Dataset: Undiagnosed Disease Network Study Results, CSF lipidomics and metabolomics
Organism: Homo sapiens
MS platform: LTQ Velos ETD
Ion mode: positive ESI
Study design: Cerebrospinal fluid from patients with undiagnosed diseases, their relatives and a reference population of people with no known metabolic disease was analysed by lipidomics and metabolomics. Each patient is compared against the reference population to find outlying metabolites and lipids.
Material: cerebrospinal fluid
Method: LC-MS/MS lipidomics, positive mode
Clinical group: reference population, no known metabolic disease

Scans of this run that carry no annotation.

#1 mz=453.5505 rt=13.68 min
mass=111.0280, height=15 | mass=152.9936, height=100 | mass=154.0170, height=12 | mass=244.2380, height=18 | mass=325.0789, height=3 | mass=327.0123, height=7 | mass=342.2955, height=14 | mass=367.7864, height=4 | mass=371.1234, height=5 | mass=393.2113, height=11 | mass=394.1168, height=6 | mass=395.0559, height=11 | mass=397.0302, height=3 | mass=411.1645, height=5 | mass=417.4514, height=6 | mass=421.3448, height=3 | mass=425.2882, height=3 | mass=435.2397, height=22 | mass=436.1941, height=15

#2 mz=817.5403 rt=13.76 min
mass=202.9948, height=1 | mass=264.9642, height=3 | mass=282.9486, height=100 | mass=535.4045, height=31 | mass=547.1665, height=2 | mass=557.3864, height=28 | mass=565.1544, height=1 | mass=575.4131, height=5 | mass=591.3634, height=1 | mass=609.2553, height=1 | mass=799.4433, height=2 | mass=817.5309, height=2

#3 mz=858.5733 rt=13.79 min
mass=305.0003, height=24 | mass=531.2277, height=26 | mass=597.3743, height=24 | mass=598.2925, height=100 | mass=605.3806, height=23 | mass=721.6660, height=23 | mass=729.0154, height=27 | mass=773.1597, height=65 | mass=773.9911, height=40 | mass=778.6921, height=22 | mass=781.5521, height=37 | mass=798.5496, height=53 | mass=799.4367, height=31 | mass=800.6448, height=93 | mass=802.4563, height=30 | mass=815.3500, height=42 | mass=821.2356, height=27 | mass=822.5339, height=71 | mass=826.5455, height=27 | mass=839.9653, height=47 | mass=840.7750, height=95 | mass=841.5186, height=32

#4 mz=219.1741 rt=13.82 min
mass=89.0800, height=6 | mass=105.0983, height=3 | mass=107.0336, height=13 | mass=149.0853, height=4 | mass=157.0826, height=3 | mass=159.1012, height=48 | mass=161.1380, height=3 | mass=172.2102, height=19 | mass=177.0466, height=29 | mass=178.0090, height=15 | mass=201.1215, height=50 | mass=202.0934, height=13 | mass=203.1621, height=100

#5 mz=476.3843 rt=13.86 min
mass=132.9811, height=3 | mass=247.9591, height=3 | mass=360.2274, height=3 | mass=364.2506, height=2 | mass=390.8631, height=4 | mass=415.4393, height=2 | mass=416.2905, height=9 | mass=417.3499, height=16 | mass=418.3272, height=4 | mass=419.2606, height=2 | mass=420.1734, height=2 | mass=425.2716, height=4 | mass=433.7760, height=2 | mass=437.8253, height=2 | mass=439.4877, height=2 | mass=440.2791, height=3 | mass=444.2922, height=5 | mass=448.3401, height=3 | mass=458.4033, height=17 | mass=459.2437, height=100 | mass=459.9701, height=5 | mass=467.9833, height=5

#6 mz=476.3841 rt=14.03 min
mass=91.9591, height=19 | mass=105.8975, height=18 | mass=109.1006, height=22 | mass=119.8532, height=18 | mass=122.1505, height=17 | mass=133.0858, height=100 | mass=156.8274, height=18 | mass=167.9929, height=46 | mass=177.1108, height=27 | mass=186.0603, height=18 | mass=356.1151, height=18 | mass=440.3008, height=16

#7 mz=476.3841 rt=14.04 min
mass=353.2605, height=3 | mass=357.1669, height=6 | mass=370.3786, height=3 | mass=390.9521, height=10 | mass=391.7416, height=6 | mass=413.2308, height=3 | mass=415.2365, height=3 | mass=416.1999, height=12 | mass=417.3376, height=17 | mass=418.2234, height=4 | mass=419.0985, height=6 | mass=420.2850, height=3 | mass=433.1567, height=3 | mass=435.1913, height=3 | mass=440.2543, height=4 | mass=441.3428, height=3 | mass=443.5129, height=3 | mass=444.3357, height=13 | mass=457.6814, height=7 | mass=458.6682, height=18 | mass=459.2861, height=100 | mass=460.1395, height=4

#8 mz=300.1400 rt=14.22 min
mass=81.1078, height=10 | mass=107.1210, height=6 | mass=137.1825, height=9 | mass=159.0274, height=11 | mass=168.0284, height=15 | mass=177.1044, height=8 | mass=180.9824, height=8 | mass=200.1639, height=14 | mass=214.9478, height=14 | mass=225.1380, height=15 | mass=233.2215, height=13 | mass=241.1002, height=41 | mass=242.1370, height=42 | mass=242.8651, height=8 | mass=244.2698, height=15 | mass=245.0370, height=39 | mass=254.1368, height=13 | mass=255.2510, height=14 | mass=256.9749, height=6 | mass=265.1958, height=28 | mass=283.2135, height=100 | mass=284.0197, height=6

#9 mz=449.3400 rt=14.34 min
mass=99.0097, height=21 | mass=149.0234, height=31 | mass=219.1746, height=100

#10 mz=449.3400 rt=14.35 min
mass=85.1217, height=23 | mass=141.1404, height=46 | mass=219.1796, height=22 | mass=220.0986, height=11 | mass=289.3528, height=21 | mass=290.2966, height=38 | mass=291.1592, height=59 | mass=307.3154, height=17 | mass=308.2646, height=11 | mass=309.2268, height=34 | mass=363.7906, height=11 | mass=364.9713, height=15 | mass=389.1758, height=37 | mass=390.0728, height=10 | mass=390.9824, height=16 | mass=393.2435, height=18 | mass=403.3748, height=11 | mass=413.1764, height=15 | mass=416.9159, height=11 | mass=431.2671, height=100 | mass=432.1140, height=38 | mass=440.9205, height=14

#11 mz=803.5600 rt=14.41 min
mass=188.1330, height=1 | mass=203.1665, height=5 | mass=204.1598, height=4 | mass=219.1544, height=100 | mass=220.1237, height=84 | mass=221.1115, height=21 | mass=505.1080, height=3 | mass=506.0998, height=2 | mass=561.3303, height=3 | mass=562.2733, height=2 | mass=618.2106, height=1 | mass=673.5044, height=2 | mass=674.4132, height=2 | mass=728.7262, height=2 | mass=729.4475, height=5 | mass=730.3589, height=15 | mass=784.1326, height=3 | mass=784.9058, height=6 | mass=785.8465, height=31 | mass=786.4783, height=74

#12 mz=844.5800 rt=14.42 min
mass=265.9568, height=24 | mass=368.2508, height=16 | mass=408.3736, height=32 | mass=469.5617, height=16 | mass=506.0414, height=17 | mass=608.1130, height=28 | mass=625.4341, height=17 | mass=626.2990, height=100 | mass=627.2484, height=20 | mass=644.6270, height=37 | mass=661.1201, height=23 | mass=726.1899, height=43 | mass=732.4626, height=18 | mass=742.6393, height=21 | mass=756.5275, height=34 | mass=759.4059, height=23 | mass=767.9721, height=20 | mass=785.4561, height=32 | mass=788.3345, height=64 | mass=800.1838, height=52 | mass=806.3570, height=15 | mass=825.8940, height=25

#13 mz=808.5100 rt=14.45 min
mass=152.0069, height=8 | mass=153.0109, height=1 | mass=219.1744, height=4 | mass=220.1778, height=3 | mass=221.1806, height=1 | mass=241.1566, height=4 | mass=242.1598, height=3 | mass=243.1632, height=1 | mass=370.1739, height=14 | mass=371.1770, height=14 | mass=372.1797, height=5 | mass=588.3419, height=3 | mass=589.3449, height=10 | mass=590.3475, height=9 | mass=808.5148, height=100

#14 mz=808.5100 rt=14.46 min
mass=241.1163, height=8 | mass=242.1345, height=6 | mass=243.1323, height=2 | mass=370.1222, height=43 | mass=371.1407, height=40 | mass=372.1299, height=13 | mass=588.3250, height=33 | mass=589.3146, height=100 | mass=590.2772, height=77

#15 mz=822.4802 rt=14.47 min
mass=300.1373, height=4 | mass=330.0788, height=1 | mass=386.0706, height=8 | mass=518.2650, height=7 | mass=548.2512, height=8 | mass=604.2512, height=84 | mass=605.1420, height=2 | mass=622.3986, height=1 | mass=765.2888, height=3 | mass=766.4067, height=100 | mass=767.3466, height=1 | mass=805.6664, height=1

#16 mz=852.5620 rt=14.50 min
mass=413.2870, height=2 | mass=415.9896, height=3 | mass=506.4378, height=4 | mass=507.2709, height=5 | mass=550.2530, height=2 | mass=572.0352, height=3 | mass=574.5134, height=2 | mass=580.6458, height=3 | mass=634.3336, height=22 | mass=635.2860, height=4 | mass=713.0540, height=2 | mass=767.3328, height=3 | mass=768.3395, height=7 | mass=784.3010, height=2 | mass=792.0557, height=4 | mass=794.8177, height=7 | mass=808.7169, height=8 | mass=816.1895, height=3 | mass=816.8368, height=3 | mass=834.5562, height=2 | mass=835.4720, height=7 | mass=852.5576, height=100

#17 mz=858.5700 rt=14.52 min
mass=219.1359, height=2 | mass=386.1024, height=3 | mass=422.0725, height=26 | mass=422.8577, height=2 | mass=440.0385, height=2 | mass=604.2492, height=20 | mass=622.4141, height=4 | mass=640.2239, height=100 | mass=640.8336, height=5 | mass=773.1129, height=3 | mass=774.2288, height=2 | mass=781.5960, height=1 | mass=799.5436, height=2 | mass=800.4233, height=1 | mass=822.4671, height=35 | mass=840.3873, height=11 | mass=841.5225, height=7

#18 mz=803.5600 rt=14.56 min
mass=203.1782, height=5 | mass=204.1654, height=5 | mass=219.1130, height=100 | mass=220.1257, height=78 | mass=221.1792, height=19 | mass=504.4708, height=1 | mass=561.0248, height=2 | mass=562.2631, height=2 | mass=617.4872, height=2 | mass=674.4540, height=2 | mass=729.1181, height=4 | mass=730.4418, height=13 | mass=784.4030, height=3 | mass=785.7603, height=23 | mass=786.4692, height=55

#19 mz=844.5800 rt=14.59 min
mass=184.0972, height=26 | mass=265.0151, height=9 | mass=408.3180, height=100 | mass=462.2592, height=12 | mass=521.2545, height=21 | mass=550.2018, height=40 | mass=557.2188, height=8 | mass=567.8672, height=20 | mass=582.1348, height=73 | mass=590.4499, height=15 | mass=626.2490, height=54 | mass=641.5602, height=8 | mass=644.7308, height=11 | mass=662.4019, height=20 | mass=728.4490, height=17 | mass=759.3238, height=20 | mass=771.8852, height=14 | mass=787.3047, height=20 | mass=788.4150, height=40 | mass=800.1884, height=37 | mass=817.7668, height=14 | mass=826.5705, height=23

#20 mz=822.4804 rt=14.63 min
mass=257.1820, height=3 | mass=300.1801, height=2 | mass=370.1422, height=8 | mass=386.1097, height=19 | mass=518.3429, height=7 | mass=548.2137, height=3 | mass=588.2842, height=9 | mass=604.2840, height=100 | mass=605.0520, height=5 | mass=710.2829, height=2 | mass=737.1144, height=4 | mass=737.9311, height=2 | mass=740.2051, height=1 | mass=762.9301, height=2 | mass=764.5616, height=2 | mass=765.3936, height=3 | mass=766.4271, height=64 | mass=770.8793, height=2 | mass=784.3157, height=2 | mass=794.5992, height=38 | mass=804.7309, height=4 | mass=805.7011, height=2

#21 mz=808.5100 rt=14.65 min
mass=152.0068, height=7 | mass=153.0106, height=1 | mass=219.1744, height=4 | mass=220.1777, height=3 | mass=221.1815, height=1 | mass=241.1565, height=3 | mass=242.1598, height=3 | mass=370.1737, height=12 | mass=371.1768, height=14 | mass=372.1790, height=4 | mass=588.3413, height=3 | mass=589.3445, height=9 | mass=590.3473, height=9 | mass=808.5148, height=100

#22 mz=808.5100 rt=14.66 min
mass=241.1993, height=2 | mass=242.1921, height=2 | mass=243.2656, height=1 | mass=370.1163, height=12 | mass=371.1287, height=15 | mass=372.1269, height=6 | mass=588.3225, height=6 | mass=589.3261, height=25 | mass=590.3195, height=29 | mass=696.4261, height=1 | mass=722.9519, height=1 | mass=748.2903, height=1 | mass=750.3235, height=1 | mass=751.5490, height=1 | mass=752.4434, height=6 | mass=808.5160, height=100

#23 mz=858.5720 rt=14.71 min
mass=422.1174, height=40 | mass=604.2507, height=29 | mass=639.5162, height=17 | mass=640.2997, height=100 | mass=699.6732, height=20 | mass=722.4380, height=15 | mass=773.1126, height=63 | mass=774.0327, height=73 | mass=776.5491, height=50 | mass=781.5419, height=38 | mass=798.2834, height=36 | mass=799.3528, height=53 | mass=800.4907, height=69 | mass=801.4370, height=35 | mass=802.5687, height=64 | mass=816.8619, height=30 | mass=822.4377, height=74 | mass=823.2836, height=23 | mass=826.0329, height=19 | mass=839.4452, height=33 | mass=840.5845, height=52 | mass=841.4872, height=28

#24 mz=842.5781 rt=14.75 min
mass=484.6648, height=26 | mass=486.1993, height=27 | mass=491.5815, height=23 | mass=642.1302, height=21 | mass=686.6074, height=28 | mass=689.9864, height=21 | mass=699.3080, height=24 | mass=724.7725, height=39 | mass=725.8375, height=23 | mass=740.1149, height=30 | mass=757.1263, height=100 | mass=758.1863, height=48 | mass=768.9305, height=23 | mass=782.2510, height=86 | mass=783.4608, height=40 | mass=784.3500, height=87 | mass=798.0947, height=37 | mass=806.4366, height=34 | mass=807.8195, height=35 | mass=824.5439, height=30 | mass=825.4553, height=38 | mass=831.0118, height=29

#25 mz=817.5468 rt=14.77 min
mass=179.1524, height=6 | mass=203.1118, height=6 | mass=219.1194, height=100 | mass=235.1360, height=2 | mass=463.3460, height=2 | mass=464.2114, height=1 | mass=520.2330, height=3 | mass=575.3415, height=1 | mass=576.2301, height=8 | mass=631.6684, height=2 | mass=632.3487, height=8 | mass=686.7126, height=1 | mass=688.2708, height=26 | mass=732.0514, height=1 | mass=742.0518, height=2 | mass=743.7693, height=20 | mass=744.4970, height=56 | mass=757.4475, height=3 | mass=761.5429, height=2 | mass=772.6645, height=2 | mass=799.3120, height=1 | mass=800.8243, height=1

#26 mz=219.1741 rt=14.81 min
mass=82.1120, height=7 | mass=107.1469, height=14 | mass=123.1148, height=3 | mass=157.1978, height=12 | mass=158.1157, height=9 | mass=159.0085, height=100 | mass=160.1581, height=20 | mass=161.0721, height=4 | mass=163.1348, height=23 | mass=175.0931, height=8 | mass=176.1581, height=5 | mass=177.1091, height=28 | mass=177.9599, height=10 | mass=179.1338, height=5 | mass=201.2191, height=66 | mass=203.1442, height=86

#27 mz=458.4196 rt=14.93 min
mass=156.1406, height=5 | mass=174.1469, height=36 | mass=325.3194, height=100 | mass=440.3668, height=8 | mass=441.2593, height=1 | mass=458.4142, height=87

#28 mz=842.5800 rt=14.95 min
mass=430.3489, height=25 | mass=479.1736, height=15 | mass=480.1988, height=16 | mass=533.2734, height=100 | mass=699.7366, height=6 | mass=724.6459, height=8 | mass=727.2299, height=7 | mass=757.2628, height=33 | mass=758.1727, height=16 | mass=760.1124, height=6 | mass=782.3607, height=7 | mass=783.1475, height=37 | mass=784.2543, height=15 | mass=785.2343, height=12 | mass=789.5943, height=6 | mass=798.2642, height=20 | mass=799.2560, height=6 | mass=800.1724, height=6 | mass=806.9981, height=10 | mass=810.7885, height=7 | mass=824.5693, height=44 | mass=825.4651, height=9

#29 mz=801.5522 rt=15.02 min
mass=203.2344, height=8 | mass=219.1028, height=100 | mass=503.5838, height=2 | mass=560.2695, height=2 | mass=656.4023, height=2 | mass=664.5886, height=2 | mass=671.4017, height=3 | mass=672.5608, height=2 | mass=701.3510, height=2 | mass=705.3504, height=2 | mass=715.9721, height=6 | mass=716.9326, height=7 | mass=728.2210, height=11 | mass=729.3555, height=1 | mass=741.2881, height=4 | mass=742.3174, height=2 | mass=743.3643, height=9 | mass=744.1450, height=5 | mass=765.5719, height=2 | mass=783.2963, height=13 | mass=784.4183, height=51 | mass=792.9094, height=2

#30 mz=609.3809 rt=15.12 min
mass=334.9745, height=3 | mass=339.4155, height=5 | mass=363.2223, height=25 | mass=415.1565, height=4 | mass=419.3021, height=67 | mass=461.4357, height=4 | mass=469.2612, height=5 | mass=475.3138, height=100 | mass=480.1288, height=3 | mass=486.2388, height=3 | mass=488.3453, height=4 | mass=523.7993, height=7 | mass=549.1927, height=14 | mass=551.3936, height=4 | mass=553.4056, height=23 | mass=565.2029, height=6 | mass=568.2807, height=3 | mass=571.1149, height=6 | mass=573.0707, height=13 | mass=590.8666, height=8 | mass=591.5487, height=26 | mass=592.4728, height=9

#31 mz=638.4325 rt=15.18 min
mass=145.0655, height=2 | mass=157.8867, height=2 | mass=264.7665, height=2 | mass=337.0241, height=4 | mass=365.9847, height=2 | mass=393.0862, height=8 | mass=394.0902, height=8 | mass=416.4572, height=2 | mass=416.7797, height=3 | mass=428.3628, height=3 | mass=442.4498, height=2 | mass=470.3281, height=3 | mass=525.1799, height=10 | mass=526.1838, height=29 | mass=581.2430, height=13 | mass=582.2454, height=100

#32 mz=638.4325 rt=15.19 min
mass=470.4574, height=1 | mass=525.1411, height=2 | mass=526.3066, height=2 | mass=548.5516, height=6 | mass=551.2510, height=1 | mass=553.0278, height=2 | mass=553.9271, height=2 | mass=578.2070, height=2 | mass=579.8813, height=1 | mass=581.2021, height=16 | mass=582.2208, height=100 | mass=602.5862, height=2 | mass=620.3075, height=3 | mass=621.3601, height=3

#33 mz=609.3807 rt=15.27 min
mass=184.0632, height=26 | mass=283.2820, height=25 | mass=324.2946, height=21 | mass=363.1853, height=17 | mass=405.3686, height=17 | mass=409.3707, height=16 | mass=419.3091, height=30 | mass=423.1205, height=16 | mass=463.3779, height=16 | mass=470.3979, height=16 | mass=475.3196, height=86 | mass=523.6918, height=19 | mass=524.3405, height=14 | mass=548.2526, height=15 | mass=549.2808, height=76 | mass=551.1844, height=52 | mass=553.4875, height=32 | mass=570.9760, height=21 | mass=581.1370, height=16 | mass=590.5030, height=26 | mass=591.4409, height=100 | mass=592.4438, height=67

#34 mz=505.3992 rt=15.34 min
mass=181.9589, height=7 | mass=281.1284, height=4 | mass=365.3039, height=4 | mass=389.0954, height=8 | mass=415.2421, height=5 | mass=417.1736, height=8 | mass=419.9255, height=10 | mass=420.9367, height=16 | mass=427.7167, height=6 | mass=442.0847, height=7 | mass=445.3633, height=11 | mass=446.2596, height=6 | mass=447.2883, height=26 | mass=462.4697, height=4 | mass=465.2704, height=6 | mass=469.0166, height=9 | mass=469.8586, height=6 | mass=476.2611, height=11 | mass=485.0852, height=11 | mass=487.4355, height=41 | mass=488.3930, height=100 | mass=497.2884, height=25

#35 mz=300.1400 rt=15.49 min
mass=81.1146, height=9 | mass=97.0431, height=15 | mass=133.9985, height=8 | mass=144.9461, height=7 | mass=168.2069, height=15 | mass=177.1878, height=6 | mass=178.1526, height=6 | mass=182.1732, height=5 | mass=187.1654, height=8 | mass=195.1544, height=9 | mass=199.0507, height=10 | mass=205.1705, height=6 | mass=228.0300, height=4 | mass=240.0335, height=17 | mass=242.1790, height=21 | mass=242.9132, height=7 | mass=252.1679, height=8 | mass=258.1750, height=11 | mass=263.9602, height=18 | mass=267.2558, height=8 | mass=268.1842, height=14 | mass=283.2585, height=100

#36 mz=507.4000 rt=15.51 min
mass=225.0229, height=28 | mass=253.0612, height=25 | mass=271.0352, height=13 | mass=377.2444, height=15 | mass=395.0647, height=45 | mass=421.8024, height=51 | mass=422.8044, height=55 | mass=425.2356, height=12 | mass=444.0393, height=14 | mass=447.2857, height=100 | mass=448.3892, height=66 | mass=449.2725, height=50 | mass=450.1862, height=24 | mass=451.2257, height=18 | mass=461.5389, height=13 | mass=462.3916, height=26 | mass=471.5437, height=22 | mass=477.2407, height=26 | mass=489.3360, height=99 | mass=490.4155, height=25 | mass=495.2584, height=13 | mass=499.2766, height=28

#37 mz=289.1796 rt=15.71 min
mass=107.0766, height=21 | mass=114.1160, height=5 | mass=122.9662, height=8 | mass=149.1252, height=5 | mass=166.1252, height=20 | mass=171.0793, height=8 | mass=175.0487, height=5 | mass=177.2000, height=5 | mass=189.0822, height=6 | mass=204.9491, height=5 | mass=219.2083, height=8 | mass=220.1763, height=6 | mass=227.2326, height=23 | mass=229.0754, height=7 | mass=230.0103, height=5 | mass=230.8183, height=12 | mass=232.1697, height=9 | mass=247.1287, height=16 | mass=253.0520, height=8 | mass=258.8281, height=5 | mass=271.1138, height=100 | mass=272.0550, height=16

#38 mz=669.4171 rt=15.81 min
mass=179.1762, height=4 | mass=237.2798, height=3 | mass=357.3260, height=6 | mass=425.2839, height=3 | mass=469.3932, height=12 | mass=470.3312, height=7 | mass=511.5150, height=5 | mass=540.8595, height=4 | mass=551.1932, height=4 | mass=572.1339, height=8 | mass=584.9655, height=9 | mass=595.6030, height=4 | mass=606.3661, height=7 | mass=607.0190, height=6 | mass=611.4213, height=100 | mass=613.4274, height=8 | mass=616.5536, height=4 | mass=625.6791, height=9 | mass=628.4125, height=9 | mass=641.6376, height=5 | mass=651.5797, height=11 | mass=652.2949, height=9

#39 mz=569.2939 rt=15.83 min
mass=345.0446, height=1 | mass=401.1075, height=19 | mass=457.1697, height=100 | mass=513.2324, height=16

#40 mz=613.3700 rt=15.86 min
mass=443.1784, height=2 | mass=444.1808, height=8 | mass=445.1840, height=11 | mass=499.2410, height=5 | mass=500.2437, height=48 | mass=501.2462, height=100 | mass=556.3062, height=6 | mass=557.3094, height=25 | mass=613.3721, height=2

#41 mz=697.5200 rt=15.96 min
mass=146.9819, height=9 | mass=474.4670, height=1 | mass=492.4777, height=3 | mass=514.4594, height=100 | mass=638.4523, height=96 | mass=697.5261, height=17

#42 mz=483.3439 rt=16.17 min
mass=171.0092, height=22 | mass=329.1602, height=100 | mass=343.2327, height=74 | mass=398.9318, height=19 | mass=423.2899, height=54 | mass=424.2041, height=23 | mass=425.1825, height=22 | mass=465.3603, height=77 | mass=466.4437, height=60

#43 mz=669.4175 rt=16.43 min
mass=299.7784, height=1 | mass=420.2166, height=1 | mass=567.3501, height=1 | mass=571.7327, height=2 | mass=584.2095, height=2 | mass=587.2322, height=1 | mass=603.6361, height=4 | mass=609.2020, height=3 | mass=610.6961, height=9 | mass=611.4346, height=100 | mass=612.0399, height=2 | mass=613.4016, height=5 | mass=625.3721, height=2 | mass=642.4212, height=1 | mass=648.8196, height=2 | mass=651.6508, height=3 | mass=652.4551, height=2

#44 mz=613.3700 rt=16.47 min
mass=443.1780, height=2 | mass=444.1809, height=8 | mass=445.1837, height=9 | mass=499.2421, height=5 | mass=500.2436, height=46 | mass=501.2465, height=100 | mass=556.3069, height=6 | mass=557.3098, height=27 | mass=613.3734, height=2

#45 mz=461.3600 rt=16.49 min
mass=83.0872, height=10 | mass=85.0757, height=41 | mass=99.1010, height=42 | mass=113.0996, height=8 | mass=141.0623, height=79 | mass=149.0805, height=7 | mass=154.0924, height=2 | mass=155.1281, height=52 | mass=167.0407, height=3 | mass=289.0860, height=100 | mass=303.0448, height=83 | mass=307.1332, height=33 | mass=321.2153, height=26 | mass=443.3243, height=1

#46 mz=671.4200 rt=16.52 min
mass=235.2633, height=2 | mass=301.1732, height=2 | mass=411.0663, height=2 | mass=431.1652, height=7 | mass=443.3573, height=2 | mass=487.3022, height=5 | mass=536.7119, height=1 | mass=541.3964, height=2 | mass=553.5153, height=13 | mass=554.4695, height=3 | mass=559.3353, height=14 | mass=572.9951, height=2 | mass=611.4622, height=21 | mass=612.3320, height=100 | mass=613.4250, height=32 | mass=615.3455, height=9 | mass=624.4395, height=3 | mass=626.8099, height=2 | mass=629.0155, height=1 | mass=635.0753, height=5 | mass=653.5012, height=11 | mass=654.5469, height=4

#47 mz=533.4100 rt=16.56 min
mass=97.0681, height=3 | mass=107.0158, height=2 | mass=111.0776, height=15 | mass=112.1137, height=6 | mass=122.9569, height=3 | mass=125.0941, height=5 | mass=126.1466, height=2 | mass=167.1347, height=6 | mass=185.1742, height=6 | mass=186.1336, height=3 | mass=273.1681, height=34 | mass=274.1613, height=37 | mass=275.1550, height=20 | mass=291.1279, height=24 | mass=292.1552, height=27 | mass=293.1588, height=15 | mass=345.2302, height=58 | mass=346.1925, height=100 | mass=347.1500, height=58 | mass=364.1607, height=2 | mass=514.3187, height=97 | mass=515.3322, height=47

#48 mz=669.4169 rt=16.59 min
mass=346.3648, height=2 | mass=367.3525, height=1 | mass=391.3896, height=1 | mass=393.0453, height=2 | mass=402.1617, height=4 | mass=403.0881, height=3 | mass=409.1997, height=6 | mass=429.2734, height=5 | mass=437.2205, height=5 | mass=467.3438, height=2 | mass=611.3959, height=100 | mass=613.2430, height=5 | mass=651.4879, height=6 | mass=652.3459, height=4

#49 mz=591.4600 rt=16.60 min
mass=199.0043, height=4 | mass=235.2032, height=4 | mass=290.3592, height=4 | mass=309.1466, height=10 | mass=339.3312, height=4 | mass=350.9739, height=5 | mass=385.2327, height=33 | mass=386.2989, height=13 | mass=402.1913, height=6 | mass=402.9200, height=4 | mass=442.3812, height=4 | mass=448.2106, height=4 | mass=470.9949, height=5 | mass=487.0949, height=4 | mass=504.3042, height=4 | mass=532.3461, height=14 | mass=533.4393, height=45 | mass=555.8904, height=9 | mass=572.2432, height=4 | mass=573.3358, height=100 | mass=574.3777, height=77 | mass=581.9110, height=4

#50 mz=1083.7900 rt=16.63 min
mass=313.0352, height=31 | mass=414.9218, height=24 | mass=553.3374, height=100 | mass=614.4438, height=15 | mass=623.4498, height=18 | mass=637.1874, height=12 | mass=699.1511, height=22 | mass=758.3831, height=47 | mass=817.9451, height=20 | mass=823.8556, height=20 | mass=896.7202, height=15 | mass=923.4843, height=34 | mass=937.5498, height=51 | mass=940.5833, height=42 | mass=947.3453, height=22 | mass=967.2504, height=13 | mass=985.6230, height=12 | mass=996.2106, height=17 | mass=998.2936, height=30 | mass=1040.0603, height=12 | mass=1056.8877, height=15 | mass=1066.8163, height=29

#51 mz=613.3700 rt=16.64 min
mass=373.1906, height=2 | mass=443.1791, height=1 | mass=444.1804, height=8 | mass=445.1836, height=10 | mass=499.2399, height=5 | mass=500.2433, height=49 | mass=501.2460, height=100 | mass=556.3057, height=6 | mass=557.3090, height=27 | mass=613.3702, height=2

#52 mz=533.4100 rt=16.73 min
mass=107.0642, height=2 | mass=112.1128, height=5 | mass=125.1020, height=6 | mass=168.1776, height=2 | mass=169.2182, height=2 | mass=185.2214, height=4 | mass=186.2266, height=2 | mass=241.2006, height=1 | mass=273.2321, height=11 | mass=274.1785, height=21 | mass=275.1615, height=44 | mass=291.2081, height=7 | mass=292.1409, height=16 | mass=293.1418, height=33 | mass=345.3038, height=15 | mass=346.2346, height=47 | mass=347.1848, height=100 | mass=347.7977, height=3 | mass=364.3868, height=1 | mass=365.2678, height=2 | mass=513.4545, height=2 | mass=515.3356, height=94

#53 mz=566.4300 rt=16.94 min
mass=99.9153, height=3 | mass=102.9846, height=14 | mass=104.9805, height=11 | mass=106.0806, height=3 | mass=111.1166, height=5 | mass=120.9954, height=100 | mass=121.9990, height=19 | mass=122.9912, height=94 | mass=123.9160, height=3 | mass=160.0191, height=2 | mass=163.1723, height=3 | mass=193.0160, height=15 | mass=193.8135, height=3 | mass=194.0191, height=5 | mass=195.0114, height=22 | mass=213.2398, height=3 | mass=278.7504, height=3 | mass=288.1071, height=3 | mass=352.3700, height=3 | mass=547.6636, height=17 | mass=548.6631, height=5

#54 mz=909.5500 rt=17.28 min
mass=282.9839, height=19 | mass=286.9357, height=2 | mass=341.2877, height=1 | mass=625.2089, height=1 | mass=627.5707, height=8 | mass=649.5292, height=100 | mass=667.5671, height=3 | mass=891.6926, height=1

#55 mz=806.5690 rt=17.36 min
mass=184.0537, height=100 | mass=520.4531, height=1 | mass=526.4474, height=2 | mass=721.6877, height=1 | mass=746.2811, height=2 | mass=747.5064, height=4 | mass=748.8572, height=2 | mass=749.8597, height=3 | mass=750.5123, height=15 | mass=788.7403, height=2 | mass=789.7417, height=1

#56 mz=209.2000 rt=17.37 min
mass=139.0399, height=22 | mass=149.0272, height=100 | mass=153.1522, height=6 | mass=166.1791, height=4 | mass=167.0130, height=56 | mass=181.1959, height=2 | mass=182.1888, height=30 | mass=191.1474, height=69 | mass=191.8938, height=4

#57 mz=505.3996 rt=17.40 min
mass=180.1580, height=4 | mass=219.1990, height=5 | mass=253.2593, height=3 | mass=311.2243, height=10 | mass=365.1165, height=11 | mass=375.9487, height=4 | mass=385.2273, height=8 | mass=387.1955, height=10 | mass=388.9422, height=5 | mass=419.3904, height=9 | mass=421.0455, height=17 | mass=433.3995, height=6 | mass=445.3802, height=20 | mass=446.2872, height=9 | mass=447.3176, height=42 | mass=462.3417, height=11 | mass=464.2589, height=8 | mass=473.5234, height=4 | mass=487.4890, height=69 | mass=488.3206, height=100 | mass=496.8687, height=60 | mass=497.4814, height=9

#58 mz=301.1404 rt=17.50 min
mass=109.0903, height=1 | mass=216.9745, height=1 | mass=240.2434, height=15 | mass=241.1010, height=2 | mass=245.1363, height=3 | mass=283.2610, height=3 | mass=284.1559, height=1 | mass=301.1390, height=100

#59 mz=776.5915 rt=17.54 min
mass=104.1078, height=4 | mass=133.0865, height=5 | mass=146.9818, height=9 | mass=174.1315, height=3 | mass=184.0735, height=45 | mass=237.9892, height=3 | mass=238.0025, height=4 | mass=248.2368, height=5 | mass=250.2527, height=16 | mass=262.2527, height=53 | mass=277.9221, height=4 | mass=277.9685, height=5 | mass=280.2627, height=6 | mass=389.2093, height=9 | mass=448.2819, height=100 | mass=462.4696, height=3 | mass=492.3450, height=43 | mass=506.2214, height=5 | mass=593.7940, height=3 | mass=656.7930, height=4 | mass=672.6591, height=4 | mass=740.5073, height=5

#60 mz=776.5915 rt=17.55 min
mass=183.9708, height=7 | mass=250.2676, height=4 | mass=262.2024, height=18 | mass=392.3671, height=5 | mass=448.3390, height=100 | mass=492.3636, height=40 | mass=535.3202, height=4 | mass=591.3503, height=4 | mass=596.5762, height=38 | mass=614.6640, height=16 | mass=636.2324, height=5 | mass=653.2478, height=5 | mass=691.5104, height=3 | mass=694.5891, height=9 | mass=717.4208, height=12 | mass=718.6529, height=19 | mass=740.4445, height=18 | mass=741.4184, height=6 | mass=742.5837, height=6 | mass=758.6197, height=16 | mass=759.5654, height=31 | mass=766.9158, height=4
